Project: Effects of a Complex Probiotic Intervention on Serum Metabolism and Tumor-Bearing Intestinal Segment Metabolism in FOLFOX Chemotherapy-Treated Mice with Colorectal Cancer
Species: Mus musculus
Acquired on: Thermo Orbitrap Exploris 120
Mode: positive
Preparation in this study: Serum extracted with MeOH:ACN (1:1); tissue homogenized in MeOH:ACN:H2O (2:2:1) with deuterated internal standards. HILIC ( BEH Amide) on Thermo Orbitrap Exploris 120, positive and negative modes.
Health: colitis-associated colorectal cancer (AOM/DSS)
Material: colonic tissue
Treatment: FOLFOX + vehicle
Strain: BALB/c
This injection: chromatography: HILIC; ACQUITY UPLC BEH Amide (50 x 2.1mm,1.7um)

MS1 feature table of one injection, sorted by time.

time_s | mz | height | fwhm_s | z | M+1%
204 | 1050.781 | 2.4e5 | 3 | - | -
204 | 1063.749 | 2.4e5 | 3 | - | -
204 | 804.758 | 2.3e5 | 3 | - | -
205 | 163.111 | 3.1e6 | 4 | - | -
205 | 592.829 | 1.4e6 | 5 | - | -
205 | 716.830 | 1.2e6 | 5 | 1 | 18
205 | 676.811 | 1.2e6 | 5 | - | -
205 | 203.139 | 6.7e5 | 3 | - | -
205 | 694.847 | 6.0e5 | 5 | - | -
205 | 252.928 | 5.8e5 | 6 | - | -
205 | 329.007 | 4.3e5 | 11 | - | -
205 | 356.856 | 4.2e5 | 9 | - | -
205 | 344.984 | 3.6e5 | 11 | - | -
205 | 142.086 | 2.3e5 | 4 | - | -
205 | 319.895 | 8.4e5 | 10 | - | -
205 | 375.957 | 4.9e5 | 5 | - | -
205 | 250.892 | 4.9e5 | 10 | - | -
205 | 425.859 | 4.8e5 | 5 | - | -
205 | 247.004 | 4.6e5 | 13 | - | -
205 | 610.862 | 4.2e5 | 4 | - | -
205 | 882.815 | 3.7e5 | 5 | - | -
205 | 658.775 | 3.3e5 | 5 | - | -
205 | 778.827 | 3.3e5 | 5 | - | -
205 | 636.792 | 2.7e5 | 5 | - | -
206 | 290.884 | 5.5e5 | 10 | - | -
206 | 359.888 | 4.9e5 | 9 | - | -
206 | 335.927 | 3.7e5 | 9 | - | -
206 | 351.996 | 3.6e5 | 7 | - | -
207 | 204.123 | 1.1e6 | 16 | 1 | 9
207 | 503.279 | 4.6e5 | 8 | 1 | 36
207 | 331.932 | 1.7e6 | 4 | - | -
207 | 265.960 | 1.1e6 | 3 | - | -
207 | 371.924 | 9.7e5 | 3 | - | -
207 | 347.963 | 8.8e5 | 3 | - | -
207 | 307.970 | 8.5e5 | 3 | - | -
207 | 437.896 | 7.8e5 | 3 | - | -
207 | 413.935 | 5.6e5 | 3 | - | -
207 | 288.203 | 5.5e5 | 3 | - | -
207 | 132.070 | 4.9e5 | 6 | - | -
207 | 160.133 | 3.8e5 | 8 | - | -
207 | 210.133 | 3.7e5 | 10 | - | -
207 | 453.927 | 3.6e5 | 3 | - | -
207 | 415.914 | 3.2e5 | 3 | - | -
207 | 159.996 | 2.9e5 | 3 | - | -
207 | 241.999 | 2.8e5 | 3 | - | -
207 | 477.889 | 2.8e5 | 3 | - | -
207 | 246.156 | 2.7e5 | 9 | - | -
207 | 386.218 | 2.5e5 | 2 | - | -
207 | 561.897 | 2.5e5 | 3 | - | -
207 | 499.897 | 2.4e5 | 3 | - | -
207 | 667.861 | 2.3e5 | 3 | - | -
208 | 116.082 | 2.3e6 | 7 | - | -
208 | 85.132 | 6.9e5 | 13 | - | -
208 | 132.083 | 6.8e5 | 7 | - | -
208 | 76.039 | 5.2e5 | 5 | - | -
208 | 202.006 | 4.5e5 | 3 | - | -
208 | 389.974 | 3.0e5 | 3 | - | -
208 | 230.124 | 2.5e5 | 15 | - | -
209 | 130.097 | 1.7e6 | 11 | 1 | 6
209 | 126.102 | 1.7e6 | 9 | 1 | 7
209 | 332.193 | 4.6e5 | 2 | - | -
209 | 160.097 | 3.5e5 | 13 | - | -
209 | 147.168 | 2.4e5 | 6 | - | -
209 | 132.066 | 2.4e5 | 5 | - | -
209 | 119.118 | 2.4e5 | 11 | - | -
209 | 74.071 | 2.3e5 | 13 | - | -
209 | 99.055 | 1.6e6 | 4 | - | -
209 | 190.144 | 1.6e6 | 3 | 1 | 9
209 | 70.065 | 4.8e5 | 15 | - | -
209 | 464.261 | 4.6e5 | 5 | - | -
209 | 102.066 | 4.5e5 | 6 | - | -
209 | 104.066 | 3.1e5 | 3 | - | -
209 | 246.119 | 2.8e5 | 5 | - | -
209 | 253.923 | 2.6e5 | 10 | - | -
209 | 127.098 | 2.5e5 | 7 | - | -
210 | 244.129 | 2.1e6 | 3 | 1 | 11
210 | 125.082 | 6.9e5 | 6 | - | -
210 | 212.974 | 5.3e5 | 3 | - | -
210 | 190.992 | 4.7e5 | 3 | - | -
210 | 132.071 | 4.6e5 | 7 | - | -
210 | 367.143 | 3.6e5 | 5 | - | -
210 | 318.939 | 2.6e5 | 3 | - | -
210 | 252.967 | 2.5e5 | 3 | - | -
210 | 184.920 | 2.5e5 | 9 | - | -
210 | 75.055 | 2.5e5 | 6 | - | -
210 | 248.149 | 2.4e5 | 15 | - | -
211 | 146.165 | 3.0e6 | 11 | - | -
211 | 206.048 | 2.6e6 | 3 | - | -
211 | 188.176 | 1.8e6 | 35 | - | -
211 | 246.108 | 1.8e6 | 4 | 1 | 10
211 | 284.160 | 1.1e6 | 4 | 1 | 14
211 | 166.053 | 7.7e5 | 5 | - | -
211 | 142.134 | 7.6e5 | 8 | - | -
211 | 270.156 | 3.8e5 | 4 | - | -
211 | 384.150 | 2.9e5 | 9 | - | -
211 | 295.934 | 2.2e5 | 10 | - | -
211 | 288.166 | 2.6e6 | 3 | - | -
211 | 120.065 | 2.4e6 | 11 | 1 | 5
211 | 129.066 | 6.7e5 | 11 | - | -
211 | 74.060 | 3.7e5 | 15 | - | -
211 | 127.123 | 2.3e5 | 31 | - | -
212 | 253.015 | 2.8e6 | 3 | - | -
212 | 174.087 | 2.5e6 | 42 | 1 | 7
212 | 230.113 | 1.4e6 | 3 | - | -
212 | 332.095 | 1.3e6 | 3 | - | -
212 | 295.025 | 1.1e6 | 3 | - | -
212 | 318.986 | 1.1e6 | 3 | - | -
212 | 379.007 | 9.5e5 | 3 | - | -
212 | 354.077 | 7.2e5 | 3 | - | -
212 | 330.191 | 7.1e5 | 3 | - | -
212 | 178.107 | 7.0e5 | 19 | - | -
212 | 310.113 | 6.7e5 | 3 | - | -
212 | 274.092 | 5.8e5 | 3 | - | -
212 | 102.055 | 4.7e5 | 9 | - | -
212 | 298.000 | 4.0e5 | 7 | - | -
212 | 292.102 | 3.0e5 | 3 | - | -
212 | 184.108 | 2.9e5 | 4 | - | -
212 | 255.145 | 2.7e5 | 5 | - | -
212 | 400.989 | 2.6e5 | 2 | - | -
212 | 303.203 | 2.5e5 | 9 | - | -
212 | 402.969 | 2.5e5 | 4 | - | -
213 | 406.132 | 3.0e6 | 7 | 1 | 18
213 | 101.071 | 2.4e6 | 4 | - | -
213 | 213.022 | 2.2e6 | 3 | - | -
213 | 241.095 | 2.0e6 | 3 | - | -
213 | 381.073 | 1.6e6 | 3 | - | -
213 | 273.043 | 1.5e6 | 3 | - | -
213 | 263.077 | 1.4e6 | 3 | - | -
213 | 207.014 | 1.0e6 | 4 | - | -
213 | 505.161 | 7.5e5 | 2 | - | -
213 | 151.048 | 7.4e5 | 3 | - | -
213 | 337.109 | 7.0e5 | 3 | - | -
213 | 709.345 | 6.9e5 | 3 | - | -
213 | 375.235 | 6.7e5 | 5 | - | -
213 | 284.135 | 6.6e5 | 10 | - | -
213 | 385.256 | 6.3e5 | 5 | - | -
213 | 521.283 | 6.1e5 | 3 | - | -
213 | 444.069 | 5.8e5 | 3 | - | -
213 | 375.065 | 4.8e5 | 3 | - | -
213 | 441.094 | 4.8e5 | 2 | - | -
213 | 612.120 | 4.7e5 | 3 | - | -
213 | 371.192 | 4.7e5 | 4 | - | -
213 | 484.226 | 4.6e5 | 3 | - | -
213 | 152.032 | 4.5e5 | 3 | - | -
213 | 120.011 | 3.9e5 | 4 | - | -
213 | 358.197 | 3.8e5 | 5 | - | -
213 | 416.286 | 3.7e5 | 3 | - | -
213 | 88.021 | 2.7e5 | 3 | - | -
213 | 331.172 | 2.6e5 | 4 | - | -
213 | 131.047 | 2.4e5 | 4 | - | -
213 | 171.076 | 2.4e5 | 3 | - | -
213 | 268.989 | 2.3e5 | 7 | - | -
213 | 256.094 | 2.3e5 | 5 | - | -
213 | 185.032 | 1.2e6 | 4 | - | -
213 | 486.116 | 6.8e5 | 3 | - | -
213 | 276.018 | 3.9e5 | 9 | - | -
213 | 143.092 | 2.3e5 | 7 | - | -
214 | 316.175 | 1.8e6 | 4 | 1 | 15
214 | 318.065 | 1.7e6 | 4 | 1 | 11
214 | 359.203 | 1.2e6 | 3 | - | -
214 | 513.127 | 6.5e5 | 3 | - | -
214 | 156.149 | 5.8e5 | 33 | - | -
214 | 340.047 | 5.7e5 | 5 | - | -
214 | 80.049 | 4.4e5 | 3 | - | -
214 | 215.139 | 4.0e5 | 5 | - | -
214 | 109.102 | 3.6e5 | 3 | - | -
214 | 105.068 | 3.3e5 | 3 | - | -
214 | 445.089 | 2.7e5 | 3 | - | -
214 | 387.235 | 2.7e5 | 8 | - | -
214 | 367.057 | 2.6e5 | 4 | - | -
215 | 177.024 | 3.1e6 | 7 | - | -
215 | 150.014 | 1.3e6 | 7 | - | -
215 | 345.076 | 1.2e6 | 5 | 1 | 10
215 | 277.038 | 5.5e5 | 4 | - | -
215 | 214.107 | 5.2e5 | 3 | - | -
215 | 304.049 | 4.9e5 | 4 | - | -
215 | 145.108 | 4.2e5 | 13 | - | -
215 | 232.017 | 3.8e5 | 7 | - | -
215 | 218.150 | 3.1e5 | 8 | - | -
215 | 267.134 | 3.0e5 | 3 | - | -
215 | 189.123 | 3.0e5 | 3 | - | -
215 | 88.039 | 2.9e5 | 4 | - | -
215 | 424.029 | 2.5e5 | 5 | - | -
215 | 337.981 | 2.5e5 | 6 | - | -
215 | 255.978 | 2.4e5 | 6 | - | -
215 | 430.277 | 2.3e5 | 11 | - | -
215 | 745.420 | 1.6e6 | 3 | 1 | 42
215 | 283.083 | 1.2e6 | 3 | 1 | 12
215 | 244.075 | 9.8e5 | 3 | - | -
215 | 247.129 | 8.6e5 | 3 | - | -
215 | 261.101 | 8.3e5 | 3 | - | -
215 | 262.128 | 6.5e5 | 3 | - | -
215 | 173.103 | 4.0e5 | 13 | - | -
215 | 299.057 | 3.6e5 | 3 | - | -
215 | 220.105 | 2.8e5 | 3 | - | -
215 | 238.999 | 2.4e5 | 6 | - | -
216 | 288.228 | 2.5e6 | 4 | 1 | 15
216 | 213.098 | 1.7e6 | 13 | 1 | 9
216 | 255.097 | 1.3e6 | 8 | 1 | 10
216 | 231.170 | 1.1e6 | 3 | - | -
216 | 203.114 | 6.1e5 | 5 | - | -
216 | 131.081 | 5.8e5 | 3 | - | -
216 | 174.112 | 3.4e5 | 3 | - | -
216 | 123.055 | 3.0e5 | 9 | - | -
216 | 114.077 | 2.8e5 | 11 | - | -
216 | 304.198 | 2.7e5 | 3 | - | -
217 | 132.102 | 2.2e6 | 7 | 1 | 6
217 | 95.060 | 1.9e6 | 7 | 1 | 6
217 | 422.106 | 7.9e5 | 7 | - | -
217 | 260.197 | 2.9e5 | 6 | - | -
217 | 347.204 | 2.6e5 | 14 | - | -
217 | 234.046 | 2.5e5 | 3 | - | -
217 | 360.202 | 1.7e6 | 4 | 1 | 21
217 | 389.215 | 9.0e5 | 3 | - | -
217 | 147.114 | 7.2e5 | 3 | - | -
217 | 301.151 | 6.3e5 | 3 | - | -
217 | 329.672 | 3.8e5 | 3 | - | -
217 | 412.219 | 2.9e5 | 4 | - | -
217 | 181.097 | 2.7e5 | 4 | - | -
218 | 274.187 | 2.2e6 | 3 | 1 | 11
218 | 277.151 | 1.6e6 | 4 | 1 | 12
218 | 259.140 | 1.0e6 | 5 | - | -
218 | 345.224 | 7.1e5 | 3 | - | -
218 | 260.027 | 6.0e5 | 3 | - | -
218 | 238.045 | 5.8e5 | 2 | - | -
218 | 189.005 | 4.6e5 | 3 | - | -
218 | 373.219 | 4.3e5 | 9 | - | -
218 | 264.119 | 3.0e5 | 3 | - | -
218 | 172.133 | 2.9e5 | 3 | - | -
218 | 228.996 | 2.7e5 | 9 | - | -
218 | 190.119 | 2.4e5 | 3 | - | -
218 | 372.187 | 2.2e5 | 3 | - | -
219 | 442.277 | 1.5e6 | 9 | 1 | 21
219 | 345.188 | 1.2e6 | 3 | - | -
219 | 385.128 | 7.4e5 | 7 | - | -
219 | 157.083 | 5.0e5 | 13 | - | -
219 | 344.182 | 4.9e5 | 3 | - | -
219 | 236.113 | 4.6e5 | 4 | - | -
219 | 168.077 | 3.0e5 | 6 | - | -
219 | 174.149 | 2.9e5 | 3 | - | -
219 | 357.175 | 2.9e5 | 6 | - | -
219 | 203.139 | 2.6e5 | 3 | - | -
219 | 498.238 | 2.6e5 | 5 | - | -
219 | 107.967 | 7.9e5 | 9 | - | -
219 | 245.124 | 7.6e5 | 3 | - | -
219 | 578.305 | 6.6e5 | 4 | 1 | 30
219 | 184.979 | 5.7e5 | 3 | - | -
219 | 359.265 | 5.3e5 | 3 | - | -
219 | 239.014 | 3.7e5 | 3 | - | -
219 | 188.993 | 3.0e5 | 4 | - | -
219 | 224.972 | 2.6e5 | 3 | - | -
220 | 434.189 | 2.6e6 | 5 | 1 | 20
220 | 260.160 | 1.5e6 | 3 | - | -
220 | 289.187 | 7.7e5 | 9 | - | -
220 | 287.135 | 3.9e5 | 3 | - | -
220 | 184.133 | 3.4e5 | 3 | - | -
220 | 281.106 | 2.5e5 | 4 | - | -
220 | 226.211 | 2.5e5 | 27 | - | -
220 | 202.166 | 2.4e5 | 9 | - | -
220 | 612.299 | 2.4e5 | 3 | - | -
220 | 464.229 | 2.3e5 | 7 | - | -
220 | 333.188 | 2.3e5 | 7 | - | -
221 | 477.213 | 7.7e5 | 2 | - | -
221 | 357.225 | 6.6e5 | 12 | - | -
221 | 245.150 | 6.5e5 | 3 | - | -
221 | 358.183 | 6.3e5 | 4 | - | -
221 | 298.187 | 3.5e5 | 28 | - | -
221 | 332.099 | 2.9e5 | 3 | - | -
221 | 351.200 | 2.9e5 | 7 | - | -
221 | 132.113 | 2.7e5 | 7 | - | -
221 | 300.203 | 2.4e5 | 3 | - | -
221 | 619.301 | 2.3e5 | 4 | - | -
221 | 592.320 | 2.2e5 | 4 | - | -
221 | 161.130 | 1.9e6 | 3 | - | -
221 | 448.143 | 1.6e6 | 3 | - | -
221 | 448.234 | 1.0e6 | 3 | - | -
221 | 434.127 | 8.4e5 | 3 | - | -
221 | 446.160 | 3.8e5 | 3 | - | -
221 | 663.234 | 3.6e5 | 3 | - | -
221 | 98.986 | 3.2e5 | 3 | - | -
221 | 142.035 | 2.2e5 | 4 | - | -
222 | 361.088 | 2.9e6 | 3 | - | -
222 | 184.073 | 2.8e6 | 4 | - | -
222 | 336.088 | 2.5e6 | 3 | - | -
222 | 362.095 | 1.8e6 | 3 | - | -
222 | 523.199 | 1.8e6 | 3 | - | -
222 | 404.131 | 1.8e6 | 3 | - | -
222 | 262.103 | 1.4e6 | 3 | - | -
222 | 384.065 | 1.4e6 | 3 | 1 | 30
222 | 505.169 | 1.3e6 | 3 | - | -
222 | 365.069 | 1.2e6 | 3 | - | -
222 | 125.002 | 1.1e6 | 3 | - | -
222 | 432.222 | 1.0e6 | 3 | - | -
222 | 283.111 | 8.1e5 | 3 | - | -
222 | 407.117 | 6.5e5 | 3 | - | -
222 | 414.186 | 6.0e5 | 3 | - | -
222 | 403.134 | 5.1e5 | 2 | - | -
222 | 255.065 | 4.6e5 | 3 | - | -
222 | 426.113 | 3.6e5 | 3 | - | -
222 | 383.069 | 3.1e5 | 3 | - | -
222 | 124.998 | 3.0e5 | 3 | - | -
222 | 71.073 | 3.0e5 | 3 | - | -
222 | 344.073 | 2.7e5 | 3 | - | -
222 | 198.974 | 2.3e5 | 3 | - | -
223 | 220.067 | 2.9e6 | 3 | - | -
223 | 329.218 | 2.2e6 | 9 | 1 | 19
223 | 189.123 | 1.5e6 | 5 | - | -
223 | 347.110 | 1.4e6 | 3 | - | -
223 | 455.188 | 1.3e6 | 3 | - | -
223 | 264.040 | 1.3e6 | 3 | - | -
223 | 225.207 | 1.3e6 | 58 | - | -
223 | 386.120 | 1.2e6 | 3 | - | -
223 | 356.211 | 7.5e5 | 3 | 2 | 37
223 | 369.092 | 6.7e5 | 3 | - | -
223 | 236.040 | 5.5e5 | 2 | - | -
223 | 266.076 | 5.2e5 | 4 | - | -
223 | 440.060 | 4.6e5 | 3 | - | -
223 | 361.220 | 4.4e5 | 6 | - | -
223 | 360.124 | 4.1e5 | 3 | - | -
223 | 416.262 | 3.4e5 | 10 | - | -
223 | 398.203 | 2.9e5 | 5 | - | -
223 | 400.194 | 2.6e5 | 5 | - | -
223 | 286.151 | 2.4e6 | 3 | - | -
223 | 220.019 | 8.6e5 | 3 | - | -
223 | 348.090 | 5.4e5 | 3 | - | -
223 | 370.072 | 3.8e5 | 2 | - | -
223 | 326.108 | 3.4e5 | 4 | - | -
224 | 332.170 | 1.3e6 | 3 | - | -
224 | 416.225 | 7.0e5 | 3 | - | -
224 | 347.229 | 6.7e5 | 4 | - | -
224 | 403.230 | 5.0e5 | 4 | - | -
224 | 206.152 | 4.9e5 | 43 | 2 | 29
224 | 402.271 | 4.5e5 | 5 | - | -
224 | 115.086 | 4.1e5 | 7 | - | -
224 | 360.224 | 3.6e5 | 7 | - | -
224 | 177.100 | 3.0e5 | 5 | - | -
224 | 253.129 | 2.6e5 | 7 | - | -
224 | 302.146 | 2.6e5 | 5 | - | -
224 | 364.064 | 2.2e5 | 6 | - | -
225 | 107.065 | 2.5e6 | 3 | - | -
225 | 367.073 | 2.4e6 | 4 | - | -
225 | 361.059 | 2.3e6 | 4 | 1 | 11
225 | 375.199 | 1.8e6 | 4 | 1 | 16
225 | 417.246 | 1.7e6 | 3 | - | -
225 | 429.062 | 1.3e6 | 3 | - | -
225 | 169.058 | 8.9e5 | 3 | - | -
225 | 147.113 | 8.3e5 | 16 | - | -
225 | 318.167 | 7.4e5 | 3 | 2 | 28
225 | 195.003 | 7.3e5 | 3 | - | -
225 | 373.087 | 7.3e5 | 4 | - | -
225 | 149.057 | 6.5e5 | 3 | - | -
225 | 254.019 | 6.5e5 | 3 | - | -
225 | 284.135 | 6.4e5 | 7 | - | -
225 | 357.249 | 5.8e5 | 4 | - | -
225 | 357.213 | 5.8e5 | 3 | - | -
225 | 276.001 | 5.2e5 | 3 | - | -
225 | 113.071 | 4.9e5 | 5 | - | -
225 | 270.119 | 4.9e5 | 8 | - | -
225 | 502.299 | 4.6e5 | 3 | - | -
225 | 635.326 | 4.5e5 | 3 | - | -
225 | 451.044 | 4.0e5 | 3 | - | -
225 | 172.083 | 3.9e5 | 3 | - | -
225 | 323.097 | 3.8e5 | 3 | - | -
225 | 384.188 | 3.7e5 | 4 | - | -
225 | 135.060 | 3.6e5 | 3 | - | -
225 | 377.034 | 3.2e5 | 4 | - | -
225 | 317.083 | 3.2e5 | 3 | - | -
225 | 133.097 | 3.1e5 | 9 | - | -
225 | 339.076 | 2.8e5 | 3 | - | -
225 | 131.034 | 2.7e5 | 3 | - | -
225 | 174.998 | 2.5e5 | 4 | - | -
225 | 174.014 | 2.3e5 | 3 | - | -
225 | 374.240 | 1.5e6 | 4 | 1 | 19
225 | 361.208 | 1.4e6 | 3 | - | -
225 | 389.055 | 1.3e6 | 4 | - | -
225 | 383.041 | 1.2e6 | 4 | - | -
225 | 388.255 | 1.2e6 | 4 | - | -
225 | 302.207 | 8.9e5 | 3 | - | -
225 | 207.998 | 7.7e5 | 5 | - | -
225 | 334.663 | 7.6e5 | 3 | - | -
225 | 401.214 | 7.0e5 | 3 | - | -
225 | 549.282 | 6.6e5 | 3 | - | -
225 | 365.105 | 6.3e5 | 4 | - | -
225 | 432.258 | 5.6e5 | 4 | - | -
225 | 185.032 | 4.4e5 | 4 | - | -
225 | 336.706 | 4.1e5 | 3 | - | -
225 | 252.073 | 3.3e5 | 3 | - | -
225 | 303.202 | 3.2e5 | 3 | - | -
225 | 158.092 | 2.8e5 | 28 | - | -
225 | 329.156 | 2.8e5 | 3 | - | -
225 | 446.272 | 2.6e5 | 9 | - | -
225 | 288.144 | 2.5e5 | 5 | - | -
225 | 400.255 | 2.5e5 | 5 | - | -
225 | 381.079 | 2.4e5 | 3 | - | -
225 | 339.064 | 2.3e5 | 3 | - | -
225 | 574.062 | 2.3e5 | 3 | - | -
226 | 375.260 | 1.9e6 | 3 | - | -
226 | 578.305 | 1.5e6 | 4 | 1 | 33
226 | 317.218 | 9.8e5 | 5 | - | -
226 | 558.091 | 5.1e5 | 4 | - | -
